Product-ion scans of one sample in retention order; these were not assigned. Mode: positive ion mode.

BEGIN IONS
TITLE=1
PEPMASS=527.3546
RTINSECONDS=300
169.050 100
188.077 48
211.134 497
212.138 48
228.102 54
356.184 73
357.192 999
358.190 140
381.264 854
382.264 176
END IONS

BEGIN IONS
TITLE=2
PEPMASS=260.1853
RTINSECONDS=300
147.070 155
172.085 131
174.064 134
175.066 999
176.071 346
188.074 293
189.083 219
190.084 134
196.071 113
258.152 166
END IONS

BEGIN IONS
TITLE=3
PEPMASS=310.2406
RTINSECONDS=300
154.062 143
159.073 513
172.079 999
173.090 124
184.084 213
188.074 375
197.090 119
198.102 173
211.093 111
224.106 211
END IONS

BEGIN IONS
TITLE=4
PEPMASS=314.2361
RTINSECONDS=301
146.064 260
159.073 669
162.060 340
172.077 374
174.061 192
175.068 999
184.079 227
188.074 542
198.099 211
312.216 204
END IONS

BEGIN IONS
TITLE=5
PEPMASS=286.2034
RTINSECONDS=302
146.063 205
147.072 89
159.071 81
174.061 96
175.067 824
186.061 999
187.067 215
188.076 291
200.076 187
202.091 112
END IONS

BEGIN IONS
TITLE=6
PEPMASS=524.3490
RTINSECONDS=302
152.106 78
153.130 80
169.055 78
171.150 219
172.146 90
211.132 444
298.222 107
300.232 164
357.194 429
381.262 999
END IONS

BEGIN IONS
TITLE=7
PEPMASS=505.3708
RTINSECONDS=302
107.089 48
111.121 83
135.121 266
137.130 42
153.131 999
154.135 99
171.143 501
172.143 45
179.149 37
397.181 41
END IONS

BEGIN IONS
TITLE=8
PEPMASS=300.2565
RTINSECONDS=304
159.073 999
160.075 133
168.085 35
172.081 619
173.086 115
184.080 388
185.087 170
186.093 93
198.097 41
298.221 973
END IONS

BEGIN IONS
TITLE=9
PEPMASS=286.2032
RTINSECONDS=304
146.062 151
175.067 646
176.074 82
186.059 999
187.059 112
188.077 219
189.080 75
200.076 88
201.081 89
202.087 85
END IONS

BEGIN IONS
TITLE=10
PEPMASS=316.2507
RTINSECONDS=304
146.060 190
147.070 133
159.074 867
160.077 170
162.057 142
174.061 99
175.067 799
176.071 100
188.074 216
314.215 999
END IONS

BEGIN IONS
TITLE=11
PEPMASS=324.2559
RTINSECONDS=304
159.073 323
160.078 425
172.079 999
173.086 243
184.082 760
185.083 778
190.033 265
198.095 974
199.100 331
200.111 342
END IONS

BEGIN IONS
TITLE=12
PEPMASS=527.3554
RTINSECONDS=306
187.058 162
211.136 537
212.143 90
245.114 50
339.177 64
357.192 767
358.194 206
359.201 80
381.263 999
382.266 381
END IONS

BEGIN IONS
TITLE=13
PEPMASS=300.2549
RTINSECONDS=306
159.070 657
172.080 383
173.083 84
175.066 136
184.078 402
185.084 244
186.060 97
202.088 73
214.123 77
298.220 999
END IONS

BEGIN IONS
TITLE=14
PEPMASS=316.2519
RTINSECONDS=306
146.065 195
159.071 681
162.058 371
172.079 122
174.058 179
175.064 220
186.098 220
188.074 226
298.223 207
314.215 999
END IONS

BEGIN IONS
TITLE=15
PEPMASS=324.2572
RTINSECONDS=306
159.070 382
160.076 158
172.079 999
173.084 115
184.078 433
185.088 147
186.095 98
198.096 595
199.100 152
210.097 74
END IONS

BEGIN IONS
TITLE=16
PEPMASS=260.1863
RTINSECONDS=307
146.067 401
147.073 356
175.064 999
176.055 219
186.063 174
188.072 151
189.083 613
201.079 204
202.070 189
257.315 166
END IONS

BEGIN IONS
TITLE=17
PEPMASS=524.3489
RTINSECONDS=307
85.034 125
153.132 206
169.051 86
171.144 209
209.098 82
211.135 540
245.042 82
357.193 776
381.265 999
409.173 84
END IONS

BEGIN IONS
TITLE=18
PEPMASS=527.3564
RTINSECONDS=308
169.050 60
187.055 75
211.135 615
212.139 71
215.104 42
357.193 727
358.193 153
359.198 41
381.266 999
382.273 252
END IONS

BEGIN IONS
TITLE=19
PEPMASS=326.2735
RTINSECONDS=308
159.073 442
160.078 220
172.080 971
173.087 220
184.084 253
185.085 219
186.100 107
198.095 400
199.100 136
324.238 999
END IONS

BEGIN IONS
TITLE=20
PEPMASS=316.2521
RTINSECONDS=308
159.072 999
160.076 139
162.056 184
172.079 229
175.069 220
186.094 247
188.074 187
214.133 107
270.192 97
314.218 565
END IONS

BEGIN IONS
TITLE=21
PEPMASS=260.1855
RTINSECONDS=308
130.068 174
146.058 159
147.070 502
175.066 999
185.950 137
186.054 291
188.078 592
189.080 190
214.133 127
258.174 148
END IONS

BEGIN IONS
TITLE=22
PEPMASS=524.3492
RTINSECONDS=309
153.129 203
211.135 524
245.112 98
263.052 101
263.125 135
287.131 96
357.189 590
381.266 999
382.274 128
415.243 126
END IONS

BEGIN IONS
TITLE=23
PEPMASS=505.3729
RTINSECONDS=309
83.052 26
95.088 25
97.070 102
107.088 27
111.117 58
135.121 179
153.131 999
154.133 94
171.140 518
172.146 80
END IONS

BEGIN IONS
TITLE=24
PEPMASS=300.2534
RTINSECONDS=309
91.060 114
158.059 111
159.073 283
172.075 212
175.071 218
185.086 153
186.087 159
200.117 107
201.083 120
298.221 999
END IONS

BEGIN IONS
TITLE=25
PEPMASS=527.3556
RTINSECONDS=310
169.054 114
187.058 96
211.134 740
212.142 109
245.113 41
329.149 43
357.190 598
358.195 53
381.264 999
382.265 175
END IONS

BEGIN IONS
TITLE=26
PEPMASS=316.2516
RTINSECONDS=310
146.066 164
159.071 999
160.077 77
162.060 241
172.079 120
175.065 582
186.095 275
188.080 167
189.078 84
314.217 326
END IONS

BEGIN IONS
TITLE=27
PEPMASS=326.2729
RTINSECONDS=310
159.071 155
172.080 678
173.086 165
183.070 84
184.078 266
185.085 97
198.097 287
199.103 81
200.110 90
324.236 999
END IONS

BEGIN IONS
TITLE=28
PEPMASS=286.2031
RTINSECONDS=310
146.066 123
147.072 98
172.077 104
175.067 999
176.074 78
186.059 603
187.060 130
188.075 341
200.078 93
201.079 74
END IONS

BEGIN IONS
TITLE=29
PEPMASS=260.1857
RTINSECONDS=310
147.070 186
148.077 95
162.067 124
172.077 98
174.064 98
175.069 999
176.075 106
188.079 102
200.117 95
258.152 259
END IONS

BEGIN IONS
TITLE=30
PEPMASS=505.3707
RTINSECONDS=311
69.075 79
107.090 37
111.120 105
129.132 29
135.122 235
136.123 31
153.132 999
154.135 78
171.143 410
172.144 70
END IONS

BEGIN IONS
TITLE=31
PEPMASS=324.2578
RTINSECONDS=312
159.072 424
160.078 206
172.079 999
173.088 236
184.081 519
185.085 245
186.095 125
198.096 818
199.103 155
210.096 97
END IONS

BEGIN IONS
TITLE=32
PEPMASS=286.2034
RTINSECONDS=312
146.068 90
147.074 108
174.058 108
175.066 999
186.059 841
187.064 178
188.073 254
198.094 204
200.077 154
201.108 100
END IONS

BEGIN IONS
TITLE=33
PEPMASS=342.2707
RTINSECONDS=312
69.075 435
159.072 999
172.078 598
173.090 333
188.068 340
198.092 306
200.107 245
324.238 299
325.229 347
340.233 782
END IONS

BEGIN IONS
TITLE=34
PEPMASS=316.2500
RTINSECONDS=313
135.051 197
146.062 183
147.070 404
160.074 124
170.102 266
172.079 197
175.065 999
188.075 508
203.091 145
314.222 764
END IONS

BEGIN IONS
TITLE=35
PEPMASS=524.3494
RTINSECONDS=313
135.122 246
153.131 664
154.136 179
171.140 237
187.067 148
211.136 500
244.105 117
287.131 154
357.195 999
381.268 979
END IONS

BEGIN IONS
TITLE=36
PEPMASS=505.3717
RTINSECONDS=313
69.075 47
93.080 42
107.090 92
111.118 123
135.123 235
136.123 60
153.133 999
154.135 96
171.142 619
172.146 92
END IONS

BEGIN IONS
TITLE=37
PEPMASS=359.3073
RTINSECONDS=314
83.085 147
93.075 142
95.090 86
97.069 217
107.090 105
109.104 183
111.115 117
135.119 380
153.132 999
171.142 130
END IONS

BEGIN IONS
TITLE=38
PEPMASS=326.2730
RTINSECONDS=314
159.073 596
160.078 77
172.078 999
173.088 322
184.078 233
186.096 185
198.095 373
199.102 114
214.130 88
324.236 878
END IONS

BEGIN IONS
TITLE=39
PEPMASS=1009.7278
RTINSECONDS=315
135.122 52
153.132 527
154.135 50
171.143 999
172.144 123
189.153 266
239.095 48
293.127 96
341.273 122
359.282 154
END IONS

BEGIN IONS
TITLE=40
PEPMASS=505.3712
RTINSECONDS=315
93.072 34
95.089 28
97.068 82
107.091 43
111.119 67
135.121 197
153.132 999
154.137 61
171.143 463
172.146 30
END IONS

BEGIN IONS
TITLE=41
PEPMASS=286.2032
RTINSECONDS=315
146.068 217
147.073 113
174.098 123
175.065 747
186.058 999
187.052 120
188.074 564
200.076 262
202.085 233
216.115 135
END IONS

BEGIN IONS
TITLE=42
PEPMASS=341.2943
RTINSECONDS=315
157.043 440
159.073 999
162.051 360
172.083 866
175.083 386
182.085 440
220.078 466
273.166 559
282.173 373
324.229 906
END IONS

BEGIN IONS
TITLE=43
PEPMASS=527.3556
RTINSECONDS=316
169.050 53
187.061 61
211.135 655
212.139 58
329.157 57
357.192 866
358.200 203
381.266 999
382.271 296
383.272 52
END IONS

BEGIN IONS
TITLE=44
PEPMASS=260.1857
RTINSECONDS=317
146.059 127
147.075 137
159.071 107
174.056 167
175.065 999
175.142 130
176.069 97
176.139 174
188.071 204
258.149 194
END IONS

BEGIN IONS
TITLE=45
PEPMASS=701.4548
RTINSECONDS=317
211.132 245
253.150 161
315.105 999
316.112 127
333.122 228
409.293 707
410.314 154
503.246 379
531.278 141
555.349 563
END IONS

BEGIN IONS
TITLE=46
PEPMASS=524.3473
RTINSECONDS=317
153.133 436
169.044 234
171.138 117
187.064 152
211.134 963
331.137 117
357.193 634
381.262 999
382.271 120
521.378 117
END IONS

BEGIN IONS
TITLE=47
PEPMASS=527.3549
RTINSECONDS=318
187.061 157
211.135 636
252.147 157
315.199 179
327.113 143
357.189 713
358.197 241
381.258 999
382.284 154
387.196 139
END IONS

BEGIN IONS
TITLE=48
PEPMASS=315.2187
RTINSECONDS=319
146.064 287
147.072 297
172.079 277
174.056 471
175.063 666
186.064 353
188.071 999
312.203 379
313.248 364
315.219 640
END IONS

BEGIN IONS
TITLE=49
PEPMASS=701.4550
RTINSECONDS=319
211.133 168
315.107 829
333.116 162
409.295 999
410.299 146
441.347 134
503.252 353
504.252 158
531.283 223
555.355 320
END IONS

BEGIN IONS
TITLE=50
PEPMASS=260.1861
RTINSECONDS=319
129.066 237
146.071 244
147.075 359
170.057 216
175.067 999
186.057 359
187.073 194
188.068 410
189.075 216
214.161 208
END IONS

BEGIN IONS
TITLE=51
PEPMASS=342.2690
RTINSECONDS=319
159.070 999
172.080 329
175.068 126
186.093 155
198.094 329
212.119 142
226.133 158
228.143 164
240.137 158
324.245 177
END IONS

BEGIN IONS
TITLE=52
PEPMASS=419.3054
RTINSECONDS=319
155.068 609
167.030 547
202.151 421
226.124 500
232.961 500
237.222 484
289.004 984
293.167 593
307.033 999
347.183 437
END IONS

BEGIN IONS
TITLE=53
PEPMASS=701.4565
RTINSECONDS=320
169.051 178
239.170 190
315.106 772
333.127 184
357.192 107
409.297 999
410.297 342
503.252 261
504.255 112
555.359 452
END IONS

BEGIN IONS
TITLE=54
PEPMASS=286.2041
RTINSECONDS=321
146.063 361
147.073 235
174.058 463
175.067 999
186.058 981
187.067 301
188.076 740
202.090 770
244.152 223
284.335 211
END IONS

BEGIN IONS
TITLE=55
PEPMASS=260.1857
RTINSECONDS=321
123.119 98
130.075 92
146.067 127
147.078 98
159.069 92
162.059 98
175.067 999
176.073 270
189.082 162
203.095 98
END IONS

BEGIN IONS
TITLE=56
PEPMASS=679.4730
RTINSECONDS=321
135.123 244
153.132 999
154.136 125
163.152 532
171.141 757
181.164 799
199.173 957
201.079 112
217.186 153
239.098 222
END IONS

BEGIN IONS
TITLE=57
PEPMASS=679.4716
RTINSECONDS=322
97.067 138
111.052 124
135.121 220
153.059 145
153.131 999
163.152 484
171.143 880
181.163 825
199.173 827
239.096 271
END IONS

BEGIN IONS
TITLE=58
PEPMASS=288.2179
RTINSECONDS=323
146.062 243
174.058 67
175.069 836
176.069 88
186.058 483
187.073 90
188.074 179
202.088 147
214.090 69
286.184 999
END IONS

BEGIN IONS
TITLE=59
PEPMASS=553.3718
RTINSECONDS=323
85.032 214
135.117 153
187.064 250
211.132 515
330.175 184
357.196 545
358.209 163
383.202 158
407.278 999
408.274 204
END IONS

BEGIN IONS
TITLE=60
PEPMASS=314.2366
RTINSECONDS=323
164.110 376
170.099 336
173.085 376
174.052 366
175.070 791
176.066 366
186.057 999
188.077 781
258.134 346
312.202 484
END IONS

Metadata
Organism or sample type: Pseudomonas aeruginosa
Acquired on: microTOF LC
Preparation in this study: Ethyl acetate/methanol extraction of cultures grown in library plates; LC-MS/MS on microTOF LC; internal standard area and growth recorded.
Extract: ethyl acetate/methanol
Genotype: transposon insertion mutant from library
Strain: PA14
Project: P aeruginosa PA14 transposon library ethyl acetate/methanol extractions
